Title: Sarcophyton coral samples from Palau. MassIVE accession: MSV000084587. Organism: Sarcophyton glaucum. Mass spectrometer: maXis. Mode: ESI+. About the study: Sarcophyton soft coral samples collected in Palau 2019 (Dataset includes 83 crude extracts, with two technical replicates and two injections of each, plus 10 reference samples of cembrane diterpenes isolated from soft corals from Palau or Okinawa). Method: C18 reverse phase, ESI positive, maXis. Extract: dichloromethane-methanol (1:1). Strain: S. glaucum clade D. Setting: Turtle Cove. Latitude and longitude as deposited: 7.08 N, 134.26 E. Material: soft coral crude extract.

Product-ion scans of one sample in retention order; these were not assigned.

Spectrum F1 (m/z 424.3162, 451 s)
m/e | 136.050 | 150.066 | 178.100 | 206.134 | 220.151 | 360.316 | 361.317 | 367.179 | 409.291 | 424.316
Int. | 57 | 51 | 31 | 18 | 25 | 147 | 32 | 21 | 30 | 999

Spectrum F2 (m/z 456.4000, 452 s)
m/e | 84.999 | 86.003 | 144.078 | 184.053 | 295.288 | 344.153 | 397.324 | 398.329 | 456.399
Int. | 693 | 56 | 105 | 22 | 25 | 26 | 188 | 46 | 999

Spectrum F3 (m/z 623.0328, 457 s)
m/e | 393.964 | 413.970 | 415.966 | 455.984 | 475.989 | 477.985 | 540.004 | 541.007 | 558.015 | 623.032
Int. | 158 | 107 | 109 | 140 | 159 | 276 | 855 | 102 | 255 | 999

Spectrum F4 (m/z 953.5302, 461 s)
m/e | 325.207 | 639.401 | 651.299 | 652.305 | 653.307 | 705.350 | 706.352 | 791.470 | 792.479 | 953.529
Int. | 10 | 8 | 87 | 37 | 8 | 41 | 13 | 15 | 9 | 999

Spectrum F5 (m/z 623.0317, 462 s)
m/e | 331.944 | 393.965 | 413.972 | 415.967 | 455.982 | 475.990 | 477.986 | 540.004 | 558.015 | 623.031
Int. | 103 | 183 | 112 | 106 | 165 | 169 | 291 | 826 | 254 | 999

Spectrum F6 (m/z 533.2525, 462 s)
m/e | 487.243 | 500.217 | 501.223 | 505.258 | 515.242 | 516.245 | 517.247 | 518.229 | 533.252
Int. | 33 | 101 | 38 | 83 | 999 | 402 | 67 | 44 | 967

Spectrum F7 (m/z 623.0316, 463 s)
m/e | 331.943 | 393.963 | 413.972 | 415.967 | 455.984 | 475.989 | 477.985 | 540.004 | 558.015 | 623.032
Int. | 96 | 156 | 124 | 105 | 163 | 184 | 280 | 832 | 253 | 999

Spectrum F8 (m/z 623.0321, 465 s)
m/e | 393.963 | 413.969 | 415.966 | 455.983 | 475.990 | 477.984 | 540.004 | 541.006 | 558.015 | 623.032
Int. | 174 | 118 | 129 | 156 | 220 | 325 | 889 | 104 | 285 | 999

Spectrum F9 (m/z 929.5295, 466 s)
m/e | 184.053 | 337.166 | 451.252 | 566.549 | 653.315 | 654.323 | 679.334 | 680.339 | 767.481 | 929.529
Int. | 36 | 33 | 24 | 37 | 61 | 25 | 66 | 19 | 20 | 999

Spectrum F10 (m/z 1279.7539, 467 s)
m/e | 337.168 | 338.172 | 339.178 | 341.198 | 355.177 | 651.367 | 652.367 | 653.380 | 655.394 | 657.410
Int. | 999 | 166 | 52 | 60 | 98 | 567 | 217 | 75 | 64 | 92

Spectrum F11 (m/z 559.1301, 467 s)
m/e | 223.047 | 224.048 | 227.025 | 301.047 | 356.065 | 357.057 | 457.285 | 458.289 | 557.380 | 559.130
Int. | 48 | 20 | 17 | 30 | 22 | 47 | 63 | 21 | 23 | 999

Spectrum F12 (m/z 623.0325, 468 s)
m/e | 331.944 | 393.963 | 413.971 | 415.966 | 455.983 | 475.990 | 477.985 | 540.004 | 558.015 | 623.032
Int. | 95 | 195 | 149 | 105 | 166 | 193 | 348 | 830 | 273 | 999

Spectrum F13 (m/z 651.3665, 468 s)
m/e | 85.000 | 121.076 | 337.168 | 338.173 | 339.185 | 355.181 | 523.526 | 524.533 | 649.415 | 651.371
Int. | 93 | 42 | 999 | 191 | 93 | 202 | 144 | 42 | 55 | 47

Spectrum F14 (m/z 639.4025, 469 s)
m/e | 323.188 | 325.203 | 326.207 | 327.213 | 639.402
Int. | 32 | 999 | 228 | 32 | 182

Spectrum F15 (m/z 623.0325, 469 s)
m/e | 393.964 | 413.973 | 415.968 | 455.982 | 475.989 | 477.985 | 540.003 | 541.006 | 558.015 | 623.032
Int. | 174 | 112 | 112 | 146 | 174 | 288 | 823 | 104 | 246 | 999

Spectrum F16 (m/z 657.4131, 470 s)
m/e | 339.184 | 340.190 | 341.200 | 342.203 | 343.213 | 355.178 | 654.566 | 655.398 | 655.571 | 657.414
Int. | 190 | 165 | 999 | 199 | 155 | 164 | 628 | 324 | 358 | 383

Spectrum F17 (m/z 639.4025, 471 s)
m/e | 323.188 | 325.204 | 326.207 | 639.402
Int. | 37 | 999 | 213 | 150

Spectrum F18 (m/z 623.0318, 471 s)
m/e | 393.963 | 413.970 | 415.966 | 455.983 | 475.990 | 477.986 | 540.004 | 541.004 | 558.014 | 623.032
Int. | 139 | 102 | 114 | 131 | 143 | 296 | 761 | 76 | 255 | 999

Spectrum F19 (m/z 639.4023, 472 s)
m/e | 323.188 | 324.193 | 325.204 | 326.208 | 338.173 | 339.182 | 518.491 | 637.386 | 639.401
Int. | 370 | 135 | 999 | 253 | 30 | 37 | 31 | 30 | 219

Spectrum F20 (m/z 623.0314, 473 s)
m/e | 331.944 | 393.963 | 415.966 | 455.982 | 475.990 | 477.985 | 540.004 | 541.010 | 558.013 | 623.032
Int. | 86 | 147 | 99 | 147 | 155 | 285 | 825 | 90 | 246 | 999

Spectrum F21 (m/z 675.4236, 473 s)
m/e | 339.183 | 341.199 | 342.205 | 343.214 | 355.180 | 359.209 | 371.173 | 587.335 | 673.416 | 675.425
Int. | 408 | 999 | 334 | 284 | 258 | 329 | 471 | 266 | 447 | 379

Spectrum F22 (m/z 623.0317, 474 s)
m/e | 393.963 | 413.971 | 415.967 | 455.982 | 475.990 | 477.986 | 540.004 | 541.005 | 558.015 | 623.031
Int. | 171 | 92 | 120 | 162 | 173 | 288 | 885 | 111 | 253 | 999

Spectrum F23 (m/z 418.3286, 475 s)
m/e | 81.040 | 95.058 | 106.990 | 109.075 | 111.090 | 123.092 | 124.018 | 125.020 | 126.015
Int. | 46 | 107 | 43 | 101 | 36 | 97 | 999 | 51 | 36

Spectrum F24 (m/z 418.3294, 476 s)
m/e | 81.039 | 95.059 | 97.074 | 105.043 | 106.990 | 109.075 | 123.092 | 124.018 | 125.021 | 137.109
Int. | 94 | 180 | 54 | 102 | 64 | 155 | 79 | 999 | 114 | 84

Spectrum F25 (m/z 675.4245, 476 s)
m/e | 213.072 | 339.184 | 340.191 | 341.198 | 343.215 | 356.186 | 357.193 | 371.175 | 673.408 | 675.424
Int. | 356 | 407 | 999 | 573 | 182 | 465 | 311 | 200 | 737 | 227

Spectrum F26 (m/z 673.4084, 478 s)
m/e | 213.072 | 255.122 | 339.184 | 340.192 | 341.197 | 355.181 | 356.188 | 357.192 | 671.418 | 673.409
Int. | 427 | 158 | 359 | 999 | 564 | 156 | 527 | 349 | 160 | 649

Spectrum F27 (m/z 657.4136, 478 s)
m/e | 84.999 | 339.184 | 341.200 | 342.203 | 343.214 | 355.179 | 654.568 | 655.396 | 655.571 | 657.414
Int. | 80 | 192 | 999 | 188 | 107 | 90 | 500 | 173 | 259 | 275

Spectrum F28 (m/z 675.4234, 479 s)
m/e | 339.184 | 340.191 | 341.199 | 356.187 | 357.195 | 371.176 | 547.303 | 548.303 | 673.414 | 675.423
Int. | 703 | 535 | 843 | 793 | 786 | 491 | 672 | 370 | 999 | 702

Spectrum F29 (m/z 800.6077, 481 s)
m/e | 104.080 | 132.078 | 184.055 | 185.058 | 797.627 | 798.623 | 800.608
Int. | 181 | 93 | 637 | 72 | 34 | 26 | 999

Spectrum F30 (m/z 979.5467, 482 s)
m/e | 405.131 | 515.258 | 677.315 | 678.323 | 679.324 | 705.346 | 706.349 | 817.488 | 979.546
Int. | 15 | 6 | 63 | 23 | 5 | 41 | 22 | 12 | 999

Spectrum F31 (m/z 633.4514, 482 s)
m/e | 131.062 | 147.094 | 159.096 | 161.111 | 173.112 | 201.147 | 267.197 | 331.216 | 359.249 | 633.451
Int. | 375 | 356 | 349 | 385 | 378 | 335 | 366 | 460 | 473 | 999

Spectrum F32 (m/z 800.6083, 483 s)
m/e | 86.067 | 104.080 | 124.976 | 132.078 | 184.054 | 185.058 | 361.263 | 797.628 | 798.614 | 800.607
Int. | 19 | 184 | 17 | 76 | 563 | 87 | 17 | 40 | 34 | 999

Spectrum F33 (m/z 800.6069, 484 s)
m/e | 104.080 | 132.078 | 184.054 | 185.058 | 186.059 | 797.627 | 798.607 | 800.608
Int. | 181 | 64 | 575 | 80 | 18 | 41 | 28 | 999

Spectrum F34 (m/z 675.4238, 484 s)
m/e | 339.184 | 340.188 | 341.200 | 343.212 | 355.177 | 356.188 | 357.194 | 359.211 | 673.410 | 675.425
Int. | 999 | 218 | 673 | 236 | 228 | 335 | 294 | 271 | 440 | 406

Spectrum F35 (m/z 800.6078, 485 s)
m/e | 104.080 | 132.079 | 178.088 | 184.054 | 185.058 | 797.631 | 798.612 | 800.607
Int. | 168 | 89 | 20 | 580 | 62 | 36 | 25 | 999

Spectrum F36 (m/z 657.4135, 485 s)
m/e | 339.184 | 341.199 | 342.203 | 343.215 | 355.178 | 357.194 | 654.567 | 655.400 | 655.570 | 657.413
Int. | 328 | 999 | 209 | 140 | 239 | 155 | 778 | 280 | 432 | 741

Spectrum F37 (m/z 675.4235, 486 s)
m/e | 339.182 | 341.199 | 343.214 | 355.177 | 356.189 | 357.193 | 359.211 | 371.175 | 673.409 | 675.426
Int. | 876 | 977 | 418 | 561 | 401 | 529 | 412 | 664 | 982 | 999

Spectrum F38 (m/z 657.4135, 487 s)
m/e | 85.000 | 339.183 | 341.199 | 342.202 | 353.200 | 355.178 | 654.566 | 655.405 | 655.569 | 657.413
Int. | 110 | 251 | 999 | 252 | 145 | 154 | 699 | 185 | 372 | 614

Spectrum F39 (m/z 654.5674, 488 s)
m/e | 84.999 | 339.183 | 339.243 | 340.192 | 341.199 | 342.202 | 353.200 | 355.179 | 652.553 | 654.568
Int. | 155 | 185 | 154 | 52 | 416 | 51 | 204 | 164 | 129 | 999

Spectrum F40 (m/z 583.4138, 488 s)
m/e | 119.060 | 133.078 | 143.063 | 145.079 | 157.079 | 171.097 | 173.113 | 183.097 | 209.114 | 223.131
Int. | 818 | 846 | 737 | 999 | 989 | 941 | 933 | 901 | 788 | 660

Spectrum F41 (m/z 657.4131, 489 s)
m/e | 84.999 | 339.184 | 339.245 | 341.199 | 355.178 | 357.196 | 654.567 | 655.406 | 655.571 | 657.415
Int. | 158 | 292 | 128 | 366 | 177 | 166 | 999 | 214 | 525 | 827

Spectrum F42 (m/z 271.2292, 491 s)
m/e | 81.040 | 93.042 | 105.043 | 107.059 | 119.061 | 121.077 | 133.077 | 135.094 | 147.094 | 159.096
Int. | 451 | 674 | 857 | 999 | 718 | 707 | 599 | 563 | 499 | 745

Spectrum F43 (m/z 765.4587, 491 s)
m/e | 184.054 | 185.057 | 428.368 | 489.242 | 490.246 | 517.274 | 518.276 | 765.458
Int. | 999 | 55 | 49 | 160 | 36 | 144 | 37 | 979

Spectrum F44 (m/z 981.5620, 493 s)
m/e | 333.233 | 517.275 | 679.332 | 680.335 | 681.341 | 705.351 | 706.350 | 819.506 | 820.509 | 981.560
Int. | 7 | 8 | 97 | 33 | 9 | 38 | 17 | 19 | 10 | 999

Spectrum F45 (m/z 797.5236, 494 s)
m/e | 104.080 | 132.078 | 184.054 | 185.057 | 333.232
Int. | 149 | 74 | 999 | 50 | 57

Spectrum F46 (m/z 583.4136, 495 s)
m/e | 119.060 | 133.078 | 143.062 | 145.079 | 147.094 | 157.079 | 171.097 | 173.112 | 185.112 | 209.115
Int. | 810 | 649 | 699 | 915 | 585 | 857 | 766 | 783 | 586 | 999

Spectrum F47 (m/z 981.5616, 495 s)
m/e | 184.055 | 339.183 | 653.326 | 679.333 | 680.333 | 705.347 | 706.356 | 731.362 | 979.610 | 981.561
Int. | 10 | 11 | 10 | 61 | 22 | 20 | 13 | 14 | 11 | 999

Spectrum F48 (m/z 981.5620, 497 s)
m/e | 307.216 | 385.267 | 653.310 | 654.322 | 679.332 | 731.367 | 732.366 | 819.510 | 820.512 | 981.563
Int. | 7 | 6 | 24 | 12 | 21 | 52 | 23 | 10 | 6 | 999

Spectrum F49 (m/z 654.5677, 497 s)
m/e | 84.999 | 237.205 | 239.223 | 339.185 | 339.243 | 341.200 | 353.200 | 355.179 | 652.549 | 654.568
Int. | 129 | 34 | 33 | 87 | 122 | 96 | 119 | 53 | 78 | 999

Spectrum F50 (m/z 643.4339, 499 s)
m/e | 264.255 | 325.204 | 341.199 | 357.195 | 358.198 | 502.494 | 520.505 | 522.520 | 641.417 | 643.429
Int. | 75 | 74 | 113 | 550 | 131 | 107 | 97 | 98 | 999 | 361

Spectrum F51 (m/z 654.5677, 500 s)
m/e | 84.999 | 237.209 | 339.184 | 339.244 | 340.187 | 340.248 | 341.198 | 353.200 | 355.179 | 654.567
Int. | 141 | 36 | 138 | 152 | 37 | 37 | 89 | 44 | 87 | 999

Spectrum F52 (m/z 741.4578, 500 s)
m/e | 184.054 | 185.058 | 307.215 | 491.258 | 492.258 | 555.496 | 741.458
Int. | 756 | 25 | 24 | 244 | 74 | 27 | 999

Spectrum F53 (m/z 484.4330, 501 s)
m/e | 84.999 | 86.004 | 109.075 | 133.075 | 144.079 | 323.319 | 415.278 | 425.358 | 426.362 | 484.431
Int. | 512 | 26 | 18 | 26 | 92 | 21 | 23 | 149 | 45 | 999

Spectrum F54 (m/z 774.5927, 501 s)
m/e | 104.080 | 132.079 | 184.054 | 185.057 | 772.626 | 774.591
Int. | 197 | 59 | 999 | 76 | 34 | 956

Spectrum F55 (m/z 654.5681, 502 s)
m/e | 84.999 | 309.172 | 339.184 | 339.244 | 341.200 | 353.200 | 355.178 | 357.197 | 652.551 | 654.568
Int. | 154 | 53 | 130 | 135 | 126 | 61 | 62 | 42 | 39 | 999

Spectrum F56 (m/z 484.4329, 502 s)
m/e | 81.041 | 84.999 | 85.072 | 95.055 | 104.079 | 144.080 | 145.078 | 425.359 | 426.358 | 484.432
Int. | 16 | 482 | 15 | 15 | 18 | 99 | 15 | 104 | 31 | 999

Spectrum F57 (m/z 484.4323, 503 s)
m/e | 84.999 | 109.076 | 119.059 | 144.080 | 145.079 | 425.356 | 426.358 | 484.433
Int. | 680 | 26 | 21 | 80 | 22 | 157 | 57 | 999

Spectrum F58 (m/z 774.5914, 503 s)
m/e | 104.080 | 132.079 | 184.055 | 185.057 | 309.231 | 774.592
Int. | 152 | 81 | 729 | 55 | 72 | 999

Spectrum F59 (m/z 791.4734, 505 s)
m/e | 146.958 | 184.054 | 305.200 | 489.242 | 490.246 | 543.291 | 544.295 | 731.499 | 732.500 | 791.473
Int. | 12 | 202 | 14 | 223 | 69 | 66 | 19 | 21 | 9 | 999

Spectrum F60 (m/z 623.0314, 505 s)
m/e | 393.964 | 413.970 | 415.965 | 455.984 | 475.990 | 477.985 | 540.003 | 541.008 | 558.014 | 623.031
Int. | 157 | 90 | 112 | 131 | 155 | 305 | 814 | 76 | 264 | 999

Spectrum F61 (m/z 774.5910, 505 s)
m/e | 104.080 | 132.077 | 184.054 | 185.058 | 774.592
Int. | 167 | 63 | 740 | 40 | 999

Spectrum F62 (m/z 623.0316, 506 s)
m/e | 393.964 | 413.972 | 415.967 | 455.982 | 475.991 | 477.986 | 540.004 | 541.006 | 558.015 | 623.032
Int. | 184 | 144 | 128 | 179 | 203 | 299 | 853 | 110 | 296 | 999

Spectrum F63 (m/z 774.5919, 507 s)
m/e | 104.080 | 132.079 | 178.088 | 184.054 | 185.056 | 774.591
Int. | 169 | 61 | 29 | 625 | 55 | 999

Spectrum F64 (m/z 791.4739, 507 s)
m/e | 104.080 | 184.054 | 185.060 | 489.239 | 607.505 | 731.500 | 732.505 | 788.610 | 789.581 | 791.473
Int. | 43 | 999 | 54 | 41 | 30 | 132 | 46 | 46 | 41 | 285

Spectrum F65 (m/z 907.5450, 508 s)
m/e | 104.080 | 313.262 | 651.298 | 652.299 | 659.363 | 660.370 | 661.368 | 745.491 | 746.501 | 907.544
Int. | 6 | 5 | 25 | 13 | 76 | 26 | 6 | 15 | 6 | 999

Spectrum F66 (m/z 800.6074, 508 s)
m/e | 104.080 | 105.084 | 132.078 | 184.054 | 185.058 | 797.632 | 798.637 | 800.608
Int. | 141 | 9 | 60 | 280 | 25 | 17 | 9 | 999

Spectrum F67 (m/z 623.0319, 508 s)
m/e | 309.206 | 339.184 | 393.964 | 455.982 | 475.990 | 477.985 | 540.004 | 541.007 | 558.017 | 623.032
Int. | 117 | 161 | 151 | 119 | 129 | 245 | 846 | 91 | 261 | 999

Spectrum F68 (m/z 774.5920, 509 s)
m/e | 104.080 | 132.078 | 184.054 | 185.058 | 774.591
Int. | 191 | 73 | 795 | 62 | 999

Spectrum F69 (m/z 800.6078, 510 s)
m/e | 104.080 | 105.083 | 132.078 | 133.082 | 178.087 | 184.054 | 185.058 | 472.357 | 797.626 | 800.608
Int. | 189 | 13 | 89 | 11 | 15 | 266 | 24 | 12 | 10 | 999

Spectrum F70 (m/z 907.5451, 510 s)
m/e | 104.080 | 207.980 | 538.515 | 651.301 | 659.358 | 767.472 | 768.475 | 769.487 | 851.561 | 907.545
Int. | 69 | 45 | 50 | 50 | 97 | 340 | 213 | 53 | 38 | 999

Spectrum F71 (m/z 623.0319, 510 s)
m/e | 309.208 | 310.212 | 337.168 | 393.963 | 455.982 | 475.989 | 477.985 | 540.004 | 558.015 | 623.032
Int. | 964 | 195 | 270 | 160 | 123 | 155 | 295 | 806 | 254 | 999

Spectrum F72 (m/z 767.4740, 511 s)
m/e | 161.111 | 184.054 | 185.058 | 307.217 | 333.232 | 491.258 | 492.261 | 517.274 | 518.277 | 767.473
Int. | 13 | 279 | 15 | 11 | 20 | 164 | 51 | 123 | 36 | 999

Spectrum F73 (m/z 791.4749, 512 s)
m/e | 104.080 | 184.055 | 243.070 | 515.259 | 516.262 | 517.275 | 518.277 | 519.284 | 731.502 | 791.474
Int. | 9 | 117 | 22 | 145 | 51 | 140 | 40 | 10 | 8 | 999

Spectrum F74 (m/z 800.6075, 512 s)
m/e | 104.080 | 132.079 | 178.087 | 184.054 | 185.059 | 307.218 | 472.360 | 797.630 | 798.636 | 800.607
Int. | 151 | 77 | 13 | 250 | 24 | 9 | 10 | 16 | 10 | 999

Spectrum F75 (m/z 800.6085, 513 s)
m/e | 104.080 | 105.082 | 132.078 | 178.088 | 184.054 | 185.058 | 544.365 | 797.630 | 798.635 | 800.608
Int. | 189 | 13 | 80 | 20 | 257 | 34 | 10 | 14 | 11 | 999

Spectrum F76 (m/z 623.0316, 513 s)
m/e | 309.208 | 310.212 | 337.168 | 393.965 | 455.983 | 475.988 | 477.986 | 540.004 | 558.015 | 623.032
Int. | 999 | 205 | 173 | 142 | 134 | 159 | 305 | 744 | 237 | 971

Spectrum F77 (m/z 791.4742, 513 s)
m/e | 104.080 | 132.079 | 184.054 | 185.056 | 338.332 | 515.258 | 517.274 | 731.500 | 789.568 | 791.475
Int. | 69 | 62 | 999 | 51 | 58 | 126 | 141 | 81 | 82 | 822

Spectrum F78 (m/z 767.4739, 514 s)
m/e | 184.054 | 185.058 | 491.258 | 767.473
Int. | 999 | 50 | 34 | 265

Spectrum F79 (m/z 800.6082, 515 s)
m/e | 104.080 | 105.083 | 132.079 | 178.088 | 184.054 | 185.057 | 472.362 | 797.627 | 798.633 | 800.608
Int. | 151 | 8 | 63 | 18 | 244 | 22 | 11 | 16 | 14 | 999

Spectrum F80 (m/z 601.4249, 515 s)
m/e | 107.059 | 121.076 | 133.078 | 135.093 | 147.096 | 159.095 | 161.112 | 173.112 | 583.411 | 601.425
Int. | 805 | 890 | 760 | 849 | 973 | 999 | 880 | 785 | 788 | 724

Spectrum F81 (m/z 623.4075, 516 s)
m/e | 309.208 | 310.211 | 337.168 | 393.963 | 455.983 | 475.990 | 477.986 | 540.004 | 558.016 | 623.408
Int. | 999 | 227 | 173 | 68 | 62 | 73 | 107 | 298 | 93 | 47

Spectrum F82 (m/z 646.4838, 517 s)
m/e | 264.255 | 280.251 | 341.201 | 500.482 | 502.498 | 518.491 | 520.505 | 522.522 | 643.435 | 644.436
Int. | 296 | 219 | 196 | 233 | 414 | 209 | 433 | 492 | 999 | 695

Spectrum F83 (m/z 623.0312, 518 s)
m/e | 309.208 | 393.963 | 413.970 | 415.966 | 455.982 | 475.990 | 477.985 | 540.003 | 558.014 | 623.032
Int. | 326 | 163 | 103 | 104 | 157 | 170 | 267 | 758 | 245 | 999

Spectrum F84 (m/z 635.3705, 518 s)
m/e | 321.172 | 322.176 | 337.168 | 338.169 | 339.184 | 353.198 | 633.147 | 633.451
Int. | 999 | 236 | 215 | 50 | 83 | 39 | 39 | 32

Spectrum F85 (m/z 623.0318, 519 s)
m/e | 309.208 | 393.964 | 413.972 | 415.966 | 455.983 | 475.988 | 477.985 | 540.004 | 558.015 | 623.031
Int. | 182 | 210 | 138 | 122 | 200 | 217 | 374 | 875 | 312 | 999

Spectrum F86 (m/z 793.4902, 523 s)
m/e | 184.054 | 185.057 | 491.260 | 492.262 | 517.275 | 518.279 | 543.291 | 790.586 | 791.588 | 793.490
Int. | 310 | 15 | 129 | 41 | 99 | 29 | 62 | 41 | 26 | 999

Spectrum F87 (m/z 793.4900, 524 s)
m/e | 184.054 | 185.057 | 491.258 | 492.261 | 517.276 | 543.291 | 544.292 | 790.584 | 791.593 | 793.489
Int. | 207 | 13 | 177 | 45 | 13 | 66 | 27 | 27 | 19 | 999

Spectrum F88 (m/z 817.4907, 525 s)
m/e | 184.054 | 243.068 | 515.259 | 516.261 | 543.292 | 544.297 | 759.532 | 814.621 | 815.631 | 817.490
Int. | 70 | 18 | 160 | 46 | 120 | 49 | 15 | 41 | 15 | 999

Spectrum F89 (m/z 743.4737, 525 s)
m/e | 184.054 | 185.058 | 355.182 | 428.370 | 491.258 | 492.264 | 493.273 | 494.275 | 740.561 | 743.473
Int. | 756 | 47 | 30 | 32 | 141 | 37 | 115 | 25 | 25 | 999

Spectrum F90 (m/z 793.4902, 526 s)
m/e | 184.054 | 185.056 | 491.259 | 517.274 | 543.289 | 790.587 | 791.588 | 793.489
Int. | 999 | 46 | 99 | 41 | 35 | 94 | 84 | 588

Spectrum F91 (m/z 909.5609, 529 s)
m/e | 313.259 | 653.316 | 654.324 | 659.363 | 660.366 | 747.508 | 909.560
Int. | 7 | 23 | 7 | 60 | 24 | 10 | 999

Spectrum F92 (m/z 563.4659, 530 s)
m/e | 121.075 | 135.093 | 149.110 | 215.163 | 233.175 | 239.221 | 257.233 | 307.216 | 313.263 | 314.267
Int. | 76 | 132 | 138 | 213 | 224 | 68 | 69 | 226 | 999 | 269

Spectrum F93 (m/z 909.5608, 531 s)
m/e | 104.080 | 313.264 | 314.265 | 347.086 | 653.313 | 654.319 | 659.364 | 660.363 | 747.502 | 909.559
Int. | 7 | 10 | 8 | 8 | 37 | 10 | 78 | 23 | 16 | 999

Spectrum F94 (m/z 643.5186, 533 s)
m/e | 262.239 | 263.242 | 280.252 | 500.479 | 501.483 | 502.490 | 518.491 | 519.494 | 520.499 | 641.419
Int. | 585 | 135 | 229 | 956 | 365 | 79 | 999 | 408 | 83 | 160

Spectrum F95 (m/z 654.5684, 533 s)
m/e | 84.999 | 144.079 | 239.222 | 323.186 | 339.184 | 339.244 | 353.199 | 354.203 | 355.210 | 654.567
Int. | 96 | 48 | 32 | 33 | 54 | 108 | 999 | 240 | 48 | 933

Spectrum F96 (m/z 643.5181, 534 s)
m/e | 262.240 | 263.242 | 280.251 | 281.255 | 500.479 | 501.483 | 502.487 | 518.490 | 519.494 | 520.498
Int. | 624 | 120 | 214 | 44 | 955 | 382 | 71 | 999 | 379 | 81

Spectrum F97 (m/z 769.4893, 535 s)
m/e | 184.054 | 185.057 | 493.273 | 517.275 | 518.282 | 625.520 | 626.525 | 766.576 | 769.490
Int. | 999 | 84 | 66 | 94 | 31 | 129 | 75 | 35 | 588

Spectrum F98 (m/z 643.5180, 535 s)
m/e | 262.239 | 263.243 | 280.251 | 281.255 | 500.479 | 501.483 | 502.487 | 518.490 | 519.494 | 520.498
Int. | 659 | 142 | 251 | 52 | 999 | 396 | 70 | 962 | 347 | 65

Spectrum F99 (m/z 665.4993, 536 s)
m/e | 129.978 | 147.991 | 538.518 | 540.473 | 541.476 | 542.475 | 558.484 | 559.488 | 560.493 | 665.499
Int. | 137 | 857 | 139 | 827 | 308 | 64 | 808 | 333 | 92 | 999

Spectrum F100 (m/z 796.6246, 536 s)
m/e | 104.080 | 132.078 | 184.054 | 185.057 | 794.563 | 796.623
Int. | 124 | 54 | 999 | 60 | 51 | 75
